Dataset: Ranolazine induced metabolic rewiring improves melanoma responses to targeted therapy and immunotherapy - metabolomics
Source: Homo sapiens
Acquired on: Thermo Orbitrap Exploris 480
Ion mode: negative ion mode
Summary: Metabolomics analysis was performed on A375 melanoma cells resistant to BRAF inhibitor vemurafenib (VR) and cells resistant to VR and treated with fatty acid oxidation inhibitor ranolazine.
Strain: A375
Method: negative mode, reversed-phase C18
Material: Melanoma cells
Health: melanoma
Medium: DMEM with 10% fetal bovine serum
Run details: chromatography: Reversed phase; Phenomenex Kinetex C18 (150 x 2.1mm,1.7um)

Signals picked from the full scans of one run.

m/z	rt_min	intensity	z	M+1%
889.581	2.15	8.6e5	1	54
435.122	2.15	1.3e6	1	23
421.106	2.15	8.9e5	1	17
366.222	2.16	1.1e6	-	-
285.207	2.16	9.2e5	1	17
211.134	2.17	1.3e6	1	17
371.244	2.17	8.4e5	1	26
255.197	2.17	1.3e6	1	21
157.123	2.18	1.0e7	1	10
488.065	2.18	1.0e7	1	24
487.419	2.18	1.7e6	1	29
141.017	2.18	1.6e6	-	-
551.061	2.18	1.1e6	1	23
194.082	2.18	8.8e5	-	-
106.041	2.20	7.1e6	-	-
83.025	2.20	2.1e6	-	-
116.929	2.20	5.4e6	-	-
141.017	2.20	1.9e6	-	-
428.874	2.20	8.8e5	-	-
405.286	2.20	7.7e5	1	24
351.203	2.21	1.3e7	-	-
865.503	2.21	2.1e6	1	55
520.394	2.21	1.2e6	1	11
353.200	2.21	9.3e5	-	-
389.274	2.21	7.8e5	1	27
407.265	2.21	1.1e6	-	-
134.895	2.22	3.6e6	-	-
136.892	2.22	1.1e6	-	-
83.025	2.22	1.6e6	-	-
127.001	2.22	9.2e5	-	-
171.139	2.23	1.5e6	-	-
375.294	2.23	3.4e7	1	21
365.218	2.23	1.3e7	1	14
305.197	2.23	9.2e6	1	12
519.391	2.23	3.6e6	-	-
313.079	2.23	2.8e6	-	-
411.170	2.23	2.3e6	-	-
257.176	2.23	2.2e6	1	11
425.185	2.23	2.1e6	1	16
352.206	2.23	1.6e6	1	16
391.315	2.23	1.6e6	1	12
468.290	2.23	1.1e6	-	-
403.289	2.23	1.0e6	1	24
255.233	2.23	1.0e6	-	-
449.295	2.23	7.3e5	-	-
116.929	2.24	9.3e6	-	-
283.264	2.24	1.1e6	-	-
403.306	2.24	8.3e5	1	30
388.156	2.25	2.5e6	1	24
116.929	2.26	1.8e7	-	-
171.139	2.26	1.0e7	1	11
117.929	2.26	1.6e6	-	-
501.435	2.26	2.3e6	1	32
477.344	2.26	1.2e6	1	24
389.309	2.27	6.6e7	1	22
467.287	2.27	5.5e6	-	-
533.406	2.27	3.4e6	-	-
836.545	2.27	1.6e6	1	49
810.529	2.27	1.3e6	1	46
786.529	2.27	1.3e6	1	46
817.503	2.27	1.1e6	1	47
706.900	2.27	7.9e5	2	83
83.025	2.27	1.3e6	-	-
271.228	2.28	9.3e5	1	19
114.934	2.29	1.2e6	-	-
112.986	2.29	9.1e5	-	-
116.929	2.29	2.3e7	-	-
141.017	2.29	1.9e6	-	-
83.025	2.29	1.6e6	-	-
269.212	2.30	1.1e6	1	17
431.338	2.31	4.0e6	1	28
445.353	2.32	7.7e6	1	27
343.171	2.32	1.7e6	1	19
421.309	2.32	1.4e6	1	32
366.222	2.33	1.1e6	-	-
141.017	2.34	2.1e6	-	-
341.174	2.34	2.1e6	1	14
760.513	2.34	1.6e6	1	42
534.409	2.34	1.0e6	-	-
233.155	2.34	7.5e5	1	14
114.934	2.34	1.6e6	-	-
185.155	2.35	1.4e6	1	10
333.228	2.35	1.3e6	1	17
83.025	2.35	3.3e6	-	-
881.519	2.35	1.6e6	1	51
313.239	2.35	1.5e6	-	-
445.239	2.35	7.3e5	-	-
117.929	2.36	3.3e6	-	-
793.503	2.36	1.4e6	1	51
907.534	2.36	1.5e6	1	58
165.041	2.36	1.0e6	-	-
819.518	2.37	5.6e6	1	48
118.927	2.37	9.2e5	-	-
116.929	2.39	3.0e7	-	-
141.017	2.39	2.0e6	-	-
366.222	2.39	8.8e5	-	-
431.301	2.41	8.2e5	-	-
205.160	2.41	1.2e6	1	15
116.929	2.42	3.3e7	-	-
857.519	2.42	6.9e6	1	44
117.929	2.42	3.8e6	-	-
158.939	2.42	1.6e6	-	-
112.986	2.42	9.7e5	-	-
157.052	2.42	8.8e5	-	-
171.068	2.42	7.5e5	-	-
106.041	2.43	1.4e7	-	-
83.025	2.43	3.5e6	1	3
107.036	2.43	1.3e6	-	-
145.052	2.43	8.7e5	-	-
116.929	2.44	3.1e7	-	-
883.534	2.44	2.6e7	1	52
98.171	2.44	1.3e6	-	-
114.934	2.44	1.7e6	-	-
116.929	2.45	3.3e7	-	-
199.170	2.45	3.2e6	1	15
529.466	2.45	1.2e6	1	39
117.929	2.45	4.0e6	-	-
909.550	2.46	2.0e6	1	53
141.017	2.46	1.4e6	-	-
297.244	2.46	8.4e5	1	17
821.534	2.46	8.0e5	1	53
745.503	2.47	7.5e5	1	45
114.934	2.48	1.7e6	-	-
141.017	2.48	1.6e6	-	-
112.986	2.48	8.8e5	-	-
807.503	2.49	1.9e6	1	46
118.927	2.49	9.9e5	1	6
112.986	2.50	9.6e5	-	-
833.519	2.50	5.0e6	1	48
83.025	2.50	1.8e6	-	-
106.041	2.52	8.3e5	-	-
116.929	2.52	3.9e7	-	-
117.929	2.52	4.5e6	-	-
114.934	2.52	2.0e6	-	-
83.025	2.52	1.6e6	-	-
112.986	2.52	9.0e5	-	-
141.017	2.53	1.7e6	-	-
213.186	2.53	1.1e6	1	15
112.986	2.54	8.7e5	-	-
106.041	2.55	1.3e6	-	-
361.260	2.56	2.6e7	1	20
347.244	2.56	7.2e6	1	16
337.215	2.56	6.3e6	1	17
128.010	2.56	8.7e5	-	-
213.186	2.56	1.0e6	1	17
509.362	2.57	2.5e6	1	32
859.534	2.57	2.3e6	1	47
536.381	2.57	1.1e6	-	-
116.929	2.58	3.8e7	-	-
871.534	2.58	1.8e6	1	49
116.929	2.59	3.3e7	-	-
118.927	2.60	1.0e6	1	5
327.233	2.62	1.0e6	1	28
112.986	2.62	7.8e5	-	-
83.025	2.63	1.3e6	-	-
141.017	2.63	1.9e6	-	-
909.550	2.65	4.3e6	1	51
116.929	2.66	4.2e7	-	-
117.929	2.66	4.9e6	-	-
83.025	2.66	2.0e6	-	-
118.927	2.66	1.2e6	-	-
112.986	2.66	9.3e5	-	-
847.534	2.68	1.1e6	1	48
775.550	2.68	1.3e6	1	45
366.269	2.68	9.8e5	-	-
227.202	2.70	1.3e7	1	18
361.260	2.70	8.7e5	-	-
557.497	2.70	3.9e6	1	38
365.265	2.72	5.3e6	-	-
417.322	2.72	2.1e6	1	28
367.262	2.72	2.0e6	-	-
511.358	2.72	9.2e5	-	-
158.939	2.73	2.3e6	-	-
98.395	2.74	1.5e6	-	-
116.929	2.75	4.2e7	-	-
311.169	2.75	1.8e6	1	18
253.217	2.75	1.0e6	1	21
341.270	2.77	8.5e5	1	24
885.549	2.77	6.6e7	1	53
98.395	2.77	3.4e6	-	-
98.507	2.77	1.8e6	-	-
747.518	2.78	2.2e6	1	40
773.534	2.78	4.6e6	1	46
325.184	2.78	1.7e6	1	22
216.854	2.78	8.0e5	-	-
83.025	2.80	4.6e6	-	-
145.052	2.80	1.6e6	-	-
131.036	2.80	1.0e6	-	-
65.015	2.80	8.0e5	-	-
116.929	2.81	4.8e7	-	-
134.895	2.81	5.2e6	-	-
114.934	2.81	2.6e6	-	-
429.213	2.83	9.1e5	-	-
116.929	2.83	3.5e7	-	-
393.278	2.83	1.0e6	-	-
913.572	2.83	9.2e5	-	-
136.892	2.83	7.4e5	-	-
365.246	2.85	6.3e7	1	20
911.566	2.85	4.7e6	1	57
613.541	2.85	8.9e5	1	34
299.259	2.85	8.6e5	1	26
227.400	2.85	8.2e5	-	-
390.294	2.86	4.3e7	1	12
659.547	2.86	1.0e7	1	42
701.521	2.86	1.2e6	1	39
585.510	2.86	1.0e6	-	-
473.385	2.86	8.0e5	1	29
557.479	2.86	7.3e5	1	32
227.399	2.86	9.3e5	-	-
389.291	2.87	1.8e8	-	-
375.275	2.87	7.3e7	1	22
429.195	2.87	1.2e7	1	22
255.233	2.87	2.8e6	1	18
128.010	2.87	1.0e6	-	-
861.550	2.88	2.0e7	1	51
835.534	2.88	1.2e7	-	-
202.079	2.88	2.1e6	-	-
227.401	2.88	1.0e6	-	-
367.252	2.88	1.0e6	-	-
873.550	2.88	9.5e5	1	48
95.728	2.88	8.9e5	-	-
571.494	2.88	5.5e6	1	43
241.217	2.88	4.7e6	1	14
117.929	2.88	3.0e6	-	-
836.538	2.89	5.8e6	1	28
158.939	2.89	2.0e6	-	-
116.929	2.89	2.8e7	1	0
117.929	2.91	3.5e6	-	-
339.200	2.91	1.1e6	-	-
429.213	2.91	8.2e5	1	19
114.934	2.92	2.0e6	-	-
116.929	2.93	3.6e7	-	-
389.309	2.93	2.7e7	1	21
375.293	2.93	8.9e6	1	21
117.929	2.93	4.3e6	-	-
118.927	2.93	1.1e6	-	-
443.242	2.93	1.0e6	1	19
112.986	2.93	9.4e5	-	-
297.153	2.93	7.6e5	1	19
83.025	2.95	9.7e5	-	-
106.041	2.95	7.8e5	-	-
415.307	2.95	1.4e6	1	25
112.986	2.95	7.8e5	-	-
116.929	2.96	3.3e7	-	-
391.262	2.96	8.4e5	1	24
114.934	2.98	1.6e6	-	-
112.986	2.99	7.9e5	-	-
116.929	3.00	2.9e7	-	-
117.929	3.01	3.6e6	-	-
118.927	3.01	9.1e5	-	-
391.306	3.01	8.0e5	-	-
134.895	3.02	3.9e6	-	-
136.892	3.02	1.3e6	-	-
429.213	3.02	8.0e5	-	-
134.895	3.03	2.1e6	-	-
141.017	3.03	1.3e6	-	-
117.929	3.05	3.0e6	-	-
116.929	3.06	3.1e7	-	-
683.417	3.06	7.8e5	1	45
379.262	3.07	1.6e6	1	22
116.929	3.08	2.3e7	1	0
255.233	3.09	7.0e7	1	16
585.528	3.09	8.5e6	1	40
367.262	3.09	2.1e6	1	22
351.221	3.09	2.1e6	1	15
613.541	3.09	2.0e6	1	43
585.511	3.09	1.9e6	1	36
83.025	3.09	1.8e6	-	-
511.473	3.09	1.5e6	1	42
366.269	3.09	9.8e5	1	10
729.626	3.09	8.3e5	1	49
533.455	3.09	7.2e5	1	36
337.236	3.10	1.0e6	1	24
117.929	3.10	3.1e6	-	-
116.929	3.10	3.0e7	-	-
365.265	3.10	5.3e6	-	-
536.381	3.10	1.2e6	1	37
118.927	3.10	8.1e5	-	-
114.934	3.11	1.5e6	-	-
112.986	3.11	8.7e5	-	-
136.892	3.11	1.4e6	-	-
116.929	3.13	2.5e7	-	-
281.249	3.13	6.5e6	1	20
887.566	3.13	6.3e6	1	52
136.892	3.13	1.0e6	-	-
611.544	3.13	9.4e5	1	37
106.041	3.16	4.0e6	-	-
83.025	3.16	2.0e6	-	-
141.017	3.16	1.1e6	-	-
116.929	3.19	1.9e7	-	-
141.017	3.21	1.2e6	-	-
83.025	3.21	8.6e5	-	-
116.929	3.22	2.7e7	1	0
134.895	3.22	4.6e6	-	-
117.929	3.22	3.2e6	-	-
136.892	3.22	1.5e6	-	-
114.934	3.22	1.4e6	-	-
116.929	3.23	2.5e7	1	0
83.025	3.24	1.1e6	-	-
114.934	3.25	1.4e6	-	-
116.929	3.25	2.2e7	-	-
117.929	3.26	3.0e6	-	-
269.249	3.26	7.4e5	-	-
116.929	3.27	2.6e7	-	-
509.362	3.27	4.5e6	1	30
587.339	3.27	1.7e6	-	-
913.581	3.27	1.2e6	1	54
677.550	3.27	1.0e6	1	52
118.927	3.28	7.3e5	-	-
457.226	3.28	1.3e7	1	26
455.232	3.28	7.3e5	-	-
117.929	3.30	2.1e6	-	-
417.322	3.31	1.2e8	1	26
393.278	3.31	9.1e7	1	24
403.306	3.31	4.0e7	1	25
715.609	3.31	4.5e6	1	47
283.264	3.31	1.7e6	1	18
116.928	3.32	1.5e7	-	-
400.307	3.32	7.2e5	1	21
116.929	3.34	2.3e7	-	-
117.929	3.34	2.8e6	-	-
587.339	3.34	1.2e6	-	-
128.010	3.34	8.3e5	-	-
627.557	3.35	9.2e5	1	48
269.249	3.35	8.6e5	1	21
106.041	3.35	1.2e7	-	-
83.025	3.35	1.3e6	-	-
107.036	3.35	9.9e5	-	-
116.929	3.39	2.4e7	-	-
117.929	3.39	2.8e6	-	-
141.017	3.39	1.2e6	-	-
116.929	3.41	2.2e7	-	-
117.929	3.41	2.6e6	-	-
116.929	3.42	2.1e7	-	-
117.929	3.45	2.6e6	-	-
136.892	3.45	1.2e6	-	-
677.550	3.45	1.0e6	-	-
83.025	3.46	4.1e6	-	-
131.036	3.46	2.2e6	-	-
145.052	3.46	2.1e6	-	-
65.015	3.46	1.5e6	-	-
157.052	3.46	7.6e5	-	-
116.929	3.47	2.2e7	-	-
141.017	3.47	1.6e6	-	-
136.892	3.47	1.1e6	-	-
473.385	3.47	7.4e5	1	36
83.025	3.48	2.1e6	-	-
145.052	3.48	1.9e6	-	-
131.036	3.48	1.0e6	-	-
65.015	3.48	9.8e5	-	-
136.892	3.48	7.3e5	-	-
116.929	3.50	2.6e7	-	-
134.895	3.50	5.8e6	-	-
136.892	3.50	1.8e6	-	-
536.381	3.50	1.0e6	1	31
112.986	3.50	8.5e5	-	-
118.927	3.50	7.2e5	-	-
389.309	3.51	1.3e7	1	22
509.362	3.51	4.2e6	1	28
136.892	3.54	1.5e6	-	-
116.929	3.55	2.3e7	-	-
83.025	3.56	9.8e5	-	-
107.036	3.57	2.6e6	-	-
131.036	3.57	1.5e6	-	-
145.052	3.57	1.4e6	-	-
65.015	3.57	1.2e6	-	-
133.052	3.57	7.9e5	-	-
118.927	3.59	7.4e5	-	-
747.518	3.60	3.9e6	1	42
117.929	3.60	4.1e6	1	6
116.929	3.61	3.1e7	-	-
141.017	3.61	1.5e6	-	-
116.929	3.64	3.6e7	-	-
158.939	3.64	4.1e6	1	2
114.934	3.64	1.9e6	-	-
136.892	3.64	1.8e6	-	-
83.025	3.65	3.7e6	-	-
116.929	3.66	3.4e7	-	-
283.264	3.66	3.1e7	1	20
365.265	3.66	3.7e6	1	18
613.560	3.66	1.7e6	1	39
379.252	3.66	1.6e6	1	20
118.927	3.66	1.1e6	-	-
275.054	3.66	8.7e5	-	-
136.892	3.66	1.6e6	-	-
83.025	3.67	3.8e6	-	-
341.174	3.68	1.1e6	1	12
655.385	3.69	1.5e6	1	49
631.341	3.69	1.3e6	1	38
83.025	3.70	4.0e6	-	-
106.041	3.71	7.7e5	-	-
141.017	3.71	1.5e6	-	-
106.041	3.74	4.5e6	-	-
127.001	3.74	8.9e5	-	-
116.929	3.75	3.0e7	-	-
83.025	3.75	6.0e6	1	3
112.986	3.75	9.9e5	-	-
375.294	3.76	5.8e6	1	20
351.203	3.76	7.6e5	1	13
863.566	3.76	8.6e6	1	51
